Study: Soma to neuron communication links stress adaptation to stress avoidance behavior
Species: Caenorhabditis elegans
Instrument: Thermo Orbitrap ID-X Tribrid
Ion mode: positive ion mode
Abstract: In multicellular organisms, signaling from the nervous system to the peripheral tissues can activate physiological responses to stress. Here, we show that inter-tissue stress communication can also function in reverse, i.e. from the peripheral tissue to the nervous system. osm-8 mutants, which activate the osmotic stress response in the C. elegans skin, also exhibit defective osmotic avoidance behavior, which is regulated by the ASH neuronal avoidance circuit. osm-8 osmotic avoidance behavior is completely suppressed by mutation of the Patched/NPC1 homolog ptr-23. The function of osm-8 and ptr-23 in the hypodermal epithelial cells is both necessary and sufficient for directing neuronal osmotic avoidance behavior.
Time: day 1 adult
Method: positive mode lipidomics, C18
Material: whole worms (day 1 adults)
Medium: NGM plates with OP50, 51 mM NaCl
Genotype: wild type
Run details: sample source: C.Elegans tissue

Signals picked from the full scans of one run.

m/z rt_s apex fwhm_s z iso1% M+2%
806.5336 310 1.0e6 11 1 57 -
776.5435 310 7.6e5 14 1 58 15
710.4754 310 3.0e5 11 1 34 -
809.5530 310 2.5e5 11 - - -
846.5246 310 1.9e5 6 - - -
744.4321 311 9.9e5 9 1 49 15
716.4007 311 8.4e5 9 1 62 14
757.4272 311 3.7e5 9 1 50 -
823.2070 311 3.0e5 21 3 103 -
617.9080 311 2.0e5 18 - - -
766.8246 313 5.9e5 8 3 102 -
1149.7338 313 5.8e5 9 2 131 -
400.3420 313 4.1e5 9 - - -
482.4313 313 4.1e5 8 - - -
575.6213 313 3.3e5 8 2 45 -
868.5693 313 3.2e5 20 1 60 -
575.8722 313 3.1e5 8 - - -
1234.3068 313 2.0e5 20 2 146 -
355.2842 314 1.3e6 8 1 22 -
844.5486 314 8.9e5 38 1 57 -
346.2223 314 5.4e5 161 - - -
377.2661 314 4.7e5 8 - - -
512.3944 314 4.1e5 6 - - -
422.2747 314 2.4e5 143 - - -
575.3705 314 2.0e5 11 - - -
884.5644 316 6.3e5 65 1 54 -
796.5485 316 6.0e5 47 - - -
540.4365 316 4.1e5 6 - - -
470.4202 316 3.6e5 9 - - -
352.2329 316 3.2e5 109 - - -
772.4908 317 4.9e5 9 1 45 -
864.5732 317 3.7e5 55 1 52 -
540.4985 319 1.8e6 6 1 35 -
748.4908 319 2.9e5 12 1 50 -
758.5326 319 2.8e5 36 1 56 -
290.1961 319 2.1e5 137 - - -
412.3784 320 1.3e6 6 1 25 -
404.2278 320 2.2e5 313 - - -
368.4250 320 2.0e5 14 - - -
824.5220 322 6.5e5 6 1 50 -
359.3156 322 2.8e5 8 - - -
819.5231 322 2.6e5 6 2 58 -
782.5330 323 4.4e5 38 1 56 -
766.8248 325 4.8e5 9 3 120 -
575.6214 325 3.2e5 6 - - -
767.8278 325 3.0e5 6 - - -
1151.2389 325 2.7e5 9 - - -
812.5437 326 8.7e5 17 - - -
710.4428 326 5.0e5 8 3 121 -
794.5331 326 4.5e5 14 1 51 -
746.4962 326 3.0e5 6 - - -
492.4046 326 2.2e5 44 - - -
464.3733 326 2.1e5 58 - - -
357.2999 328 2.4e6 8 1 22 -
279.1590 328 1.5e6 56 1 16 -
379.2818 328 1.0e6 8 1 23 -
478.3890 328 8.6e5 56 1 33 -
402.3577 328 7.2e5 8 1 27 -
1065.1601 328 7.1e5 8 2 125 -
588.4470 328 3.9e5 9 - - -
797.5519 328 3.3e5 44 - - -
778.5227 328 2.6e5 17 1 49 -
261.1485 328 2.3e5 32 - - -
533.3340 328 2.3e5 6 - - -
593.4021 328 1.9e5 8 - - -
822.5643 329 1.5e6 12 1 50 -
434.2747 329 2.8e5 137 - - -
786.5069 331 1.2e6 9 1 51 14
383.3308 331 4.7e5 9 1 25 -
772.5122 331 4.2e5 11 1 46 -
820.4897 331 3.8e5 9 1 45 -
330.1911 331 2.1e5 161 - - -
846.5861 331 2.0e5 15 1 54 -
392.2644 332 3.3e5 140 - - -
566.4181 332 2.6e5 8 - - -
756.5037 332 2.3e5 6 - - -
802.5592 334 2.1e6 15 1 50 -
406.2434 334 5.4e5 134 1 22 -
832.5121 335 6.0e5 6 - - -
408.2591 335 4.3e5 116 - - -
344.2067 335 2.4e5 166 - - -
416.3733 337 2.6e6 6 1 25 -
393.2975 337 9.1e5 9 1 26 -
259.1903 337 6.1e5 9 - - -
420.2591 337 5.3e5 160 - - -
642.4645 337 4.3e5 8 - - -
388.3421 337 3.3e5 9 - - -
348.2380 337 3.1e5 119 - - -
786.5643 337 2.8e5 14 - - -
388.2693 337 2.5e5 163 - - -
458.4203 337 2.3e5 8 - - -
836.5430 338 1.2e6 9 1 56 -
798.5280 338 1.1e6 12 1 52 -
350.2173 338 4.3e5 143 - - -
819.0244 338 3.3e5 8 2 78 -
418.2798 338 2.1e5 144 - - -
464.2853 340 3.1e5 131 - - -
770.4966 340 2.7e5 9 1 36 -
851.0434 340 1.9e5 6 - - -
733.9493 341 4.8e5 9 2 80 -
1466.8914 341 2.5e5 9 1 82 69
752.4857 341 1.9e5 9 - - -
736.4912 343 2.7e5 11 1 56 -
460.2904 343 1.9e5 161 - - -
784.5485 344 7.7e5 11 1 50 -
415.3569 344 6.0e5 8 - - -
796.5122 344 5.5e5 9 1 48 -
796.4885 344 3.8e5 14 1 59 -
460.4148 344 3.7e5 8 - - -
294.1911 344 1.9e5 116 - - -
840.5748 346 1.3e6 12 1 54 -
524.3709 346 8.9e5 8 1 35 -
780.5174 346 5.9e5 8 1 47 -
824.5786 346 4.2e5 15 1 45 -
778.5014 346 3.1e5 9 1 53 -
338.3417 348 4.9e5 9 1 24 -
819.5360 348 2.0e5 9 - - -
584.4519 348 2.0e5 6 - - -
808.5485 349 8.3e5 12 1 47 -
679.5617 349 5.0e5 6 1 43 -
536.4096 349 2.9e5 6 - - -
462.3060 349 2.6e5 106 - - -
824.5221 351 1.5e6 11 1 59 17
473.3178 351 1.1e6 9 1 32 -
826.5592 351 8.6e5 11 1 52 -
518.3761 351 6.1e5 9 1 37 -
560.4229 351 4.7e5 9 1 42 -
870.5489 351 4.5e5 9 1 57 -
760.5120 351 4.3e5 9 1 43 73
531.3713 351 2.1e5 9 - - -
490.3458 351 1.9e5 6 - - -
816.4809 352 1.5e6 6 1 58 -
426.4305 352 3.5e5 6 - - -
388.2330 352 2.1e5 321 - - -
804.5752 354 4.1e5 18 - - -
790.5591 354 3.8e5 18 1 50 -
724.4911 355 1.5e6 9 1 44 12
484.4360 355 6.0e5 9 1 37 -
430.4253 355 2.7e5 6 - - -
646.4161 357 2.8e5 9 - - -
1291.3233 357 2.5e5 6 2 102 -
646.6667 357 2.0e5 6 - - -
816.5746 358 2.6e6 18 1 52 -
834.5042 358 1.1e6 9 1 55 21
862.5579 358 6.2e5 9 - - -
846.5638 358 4.0e5 38 1 64 -
861.8863 358 3.3e5 11 - - -
774.5643 358 3.0e5 8 - - -
861.2175 358 2.7e5 9 1 64 -
772.4910 360 1.9e6 6 1 52 -
870.5751 360 3.7e5 6 1 44 -
777.4463 360 2.2e5 6 - - -
810.5638 361 3.1e5 47 - - -
804.4684 361 2.8e5 6 - - -
410.3991 363 7.7e5 6 1 27 -
788.5806 363 2.7e5 9 1 51 -
800.4588 363 2.0e5 8 - - -
858.5748 364 2.0e6 9 1 51 14
476.3291 364 8.7e5 8 1 29 -
800.5726 364 6.2e5 12 1 48 -
800.4829 364 4.9e5 9 - - -
504.3606 364 4.6e5 8 - - -
459.3024 364 4.5e5 8 - - -
838.4778 364 2.9e5 8 1 37 -
546.4075 364 2.9e5 8 - - -
772.5484 364 2.3e5 35 1 67 -
712.4909 366 5.6e5 9 1 44 -
784.5128 366 4.2e5 9 1 46 -
792.5378 366 3.0e5 17 - - -
824.5433 367 1.3e6 9 1 55 -
834.5273 367 2.1e5 6 1 54 -
798.5642 369 1.3e6 12 1 52 47
766.5017 369 3.2e5 9 1 46 -
760.5484 370 6.2e5 11 1 50 -
826.5951 370 3.6e5 9 1 58 -
748.5120 370 2.1e5 17 1 66 -
822.5638 372 1.6e6 14 1 57 -
828.5750 372 4.4e5 32 1 56 -
861.2172 372 3.4e5 8 3 148 -
1291.3233 372 2.5e5 9 2 179 -
662.4752 372 2.4e5 9 - - -
804.8351 373 3.3e5 9 3 130 -
580.4336 373 2.6e5 9 - - -
329.1568 373 2.2e5 18 - - -
792.4803 373 2.0e5 5 - - -
1206.7490 375 6.5e5 8 2 121 -
413.2660 375 6.3e5 20 - - -
818.5901 375 5.9e5 17 1 48 17
774.5275 375 5.8e5 9 1 48 -
756.5171 375 2.8e5 9 - - -
385.1832 375 2.7e5 18 - - -
397.1831 375 2.3e5 11 - - -
357.1518 375 2.2e5 8 - - -
353.1569 375 2.1e5 17 - - -
378.2485 375 2.0e5 20 - - -
419.3494 376 5.4e5 8 - - -
810.5043 376 4.9e5 12 1 58 -
874.5562 376 4.6e5 8 1 59 -
825.5253 376 4.5e5 8 - - -
806.5322 376 4.1e5 11 1 53 -
